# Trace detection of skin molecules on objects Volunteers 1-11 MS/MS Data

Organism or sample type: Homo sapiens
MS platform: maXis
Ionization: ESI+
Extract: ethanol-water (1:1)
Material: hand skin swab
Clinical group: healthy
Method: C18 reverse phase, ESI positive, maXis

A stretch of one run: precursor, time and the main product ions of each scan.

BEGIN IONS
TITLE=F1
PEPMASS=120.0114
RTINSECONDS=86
97.0260 39
120.0107 100
END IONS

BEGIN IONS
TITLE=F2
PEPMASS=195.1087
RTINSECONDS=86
82.0239 14
99.0425 16
136.0739 100
138.0661 25
139.0521 16
154.0101 16
163.0544 14
171.0354 16
174.9751 15
176.9697 16
END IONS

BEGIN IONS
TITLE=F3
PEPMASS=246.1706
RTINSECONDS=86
85.0312 49
124.0171 44
133.0716 43
135.0541 40
136.0720 100
194.9517 45
204.0415 47
224.9556 46
227.2225 43
246.1738 61
END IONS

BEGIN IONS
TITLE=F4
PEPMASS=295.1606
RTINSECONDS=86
84.0483 40
163.1484 42
183.1021 100
185.0854 38
193.1176 39
215.9640 39
246.1030 42
246.2403 45
257.2549 40
261.9057 43
END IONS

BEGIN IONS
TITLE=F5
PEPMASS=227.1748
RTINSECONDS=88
113.1327 31
114.0931 87
115.0915 40
168.1398 29
183.1100 43
186.9584 47
209.1471 41
210.9949 36
212.1347 34
227.1719 100
END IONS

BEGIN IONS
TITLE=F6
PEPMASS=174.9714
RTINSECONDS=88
116.9855 41
128.9490 33
136.0732 34
147.0102 57
154.0768 32
156.9514 50
158.0021 37
158.0221 39
174.9751 100
END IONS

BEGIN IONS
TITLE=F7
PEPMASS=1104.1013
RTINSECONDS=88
181.0914 21
182.9647 19
183.1015 100
184.1050 33
185.0794 32
352.9870 16
456.8945 20
595.7430 20
711.6926 17
944.0089 30
END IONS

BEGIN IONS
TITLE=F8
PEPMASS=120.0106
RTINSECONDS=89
87.5242 40
92.5857 39
96.9959 62
103.6554 32
108.2967 32
120.0121 100
END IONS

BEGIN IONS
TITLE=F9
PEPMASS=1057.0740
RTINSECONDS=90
135.0564 13
136.0732 20
137.0771 13
480.1696 11
742.7928 11
794.9451 12
853.9736 14
943.9896 100
944.1466 13
944.9861 19
END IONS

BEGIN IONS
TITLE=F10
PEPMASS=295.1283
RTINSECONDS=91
120.0774 49
120.8545 34
166.0867 28
181.0781 28
183.0979 100
252.1518 31
255.0403 24
255.2691 35
273.1309 35
278.9133 26
END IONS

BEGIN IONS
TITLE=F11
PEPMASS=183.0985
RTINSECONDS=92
97.9666 22
109.0306 27
113.9613 36
133.0875 31
141.0125 24
141.9564 29
145.9870 33
159.9655 32
162.0045 39
183.0998 100
END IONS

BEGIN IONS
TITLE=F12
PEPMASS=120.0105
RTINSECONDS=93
78.9886 34
108.0401 45
118.0527 38
120.0094 100
END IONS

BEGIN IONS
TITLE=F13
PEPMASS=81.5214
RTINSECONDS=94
77.2815 5
79.0191 100
END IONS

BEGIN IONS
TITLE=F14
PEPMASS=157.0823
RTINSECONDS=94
94.1154 28
104.0303 22
110.0965 25
115.9660 28
125.0047 36
133.9811 40
142.9797 100
152.9998 23
153.0244 26
157.0849 35
END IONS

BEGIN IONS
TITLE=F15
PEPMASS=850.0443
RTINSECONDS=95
126.0318 17
319.9412 16
534.0164 20
611.4959 16
693.9863 15
808.0060 100
809.0073 20
809.1677 17
847.9401 24
850.0511 27
END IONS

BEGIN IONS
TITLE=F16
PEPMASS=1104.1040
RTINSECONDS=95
181.0765 20
183.0993 100
184.1032 22
185.1069 23
186.0470 18
544.8856 19
897.2748 21
943.9796 21
945.0245 25
945.9724 19
END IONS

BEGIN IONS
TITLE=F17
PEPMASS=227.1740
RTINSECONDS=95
114.0923 100
115.0915 34
184.9658 34
204.0243 38
209.0031 47
209.1555 41
209.1785 43
210.0020 36
217.1286 37
227.1741 34
END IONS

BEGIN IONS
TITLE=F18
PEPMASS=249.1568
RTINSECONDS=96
135.0526 40
135.8968 16
136.0737 100
137.0744 25
189.0950 13
191.0446 12
197.0286 16
203.0142 12
232.0746 14
249.1593 39
END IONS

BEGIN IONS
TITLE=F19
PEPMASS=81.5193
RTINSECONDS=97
79.0199 100
79.5235 98
END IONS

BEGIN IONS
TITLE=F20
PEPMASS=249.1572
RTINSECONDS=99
92.9688 14
112.8514 12
117.0897 13
135.0510 39
136.0737 100
139.1317 16
154.0851 15
232.0759 15
241.0309 13
249.1583 54
END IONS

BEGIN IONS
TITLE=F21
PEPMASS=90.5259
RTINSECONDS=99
79.0180 40
88.0238 100
88.1281 13
88.5238 20
END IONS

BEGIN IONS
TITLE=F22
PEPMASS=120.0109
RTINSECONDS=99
84.9624 31
100.0266 40
120.0115 100
END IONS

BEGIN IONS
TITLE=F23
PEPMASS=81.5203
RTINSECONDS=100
79.0189 100
END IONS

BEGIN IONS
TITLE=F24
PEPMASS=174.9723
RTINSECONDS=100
93.0666 32
102.0738 44
114.0908 37
144.1376 32
152.0344 43
154.9097 32
158.0123 53
163.0365 32
169.0253 35
174.9712 100
END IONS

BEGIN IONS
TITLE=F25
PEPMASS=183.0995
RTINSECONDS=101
114.1525 20
133.9839 31
140.0363 17
140.9534 25
141.9576 38
146.9931 19
150.0520 21
164.9722 19
172.9661 34
183.0992 100
END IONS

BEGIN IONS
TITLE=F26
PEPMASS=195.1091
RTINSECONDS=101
111.0522 29
135.0522 31
136.0718 100
154.0717 29
167.1147 24
175.0722 25
176.9430 25
182.1181 25
185.0690 23
191.9501 24
END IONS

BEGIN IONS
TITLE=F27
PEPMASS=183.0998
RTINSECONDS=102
84.9642 34
97.9659 63
99.9470 32
133.9792 34
141.9599 100
142.9842 36
159.9758 55
170.0223 34
172.9628 42
183.0969 90
END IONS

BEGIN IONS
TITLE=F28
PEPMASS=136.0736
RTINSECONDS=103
83.9297 5
85.0485 2
89.0584 5
95.0359 5
109.0824 7
114.0207 7
126.0429 8
133.9746 9
136.0735 100
END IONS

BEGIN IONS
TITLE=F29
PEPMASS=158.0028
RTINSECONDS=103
106.9872 39
111.1297 48
124.9712 49
128.9511 41
133.9778 100
139.1786 51
141.9587 41
142.9890 39
143.8297 46
158.0029 40
END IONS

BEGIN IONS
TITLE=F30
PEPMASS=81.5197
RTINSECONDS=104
79.0184 100
79.0344 21
79.0574 10
79.5161 21
END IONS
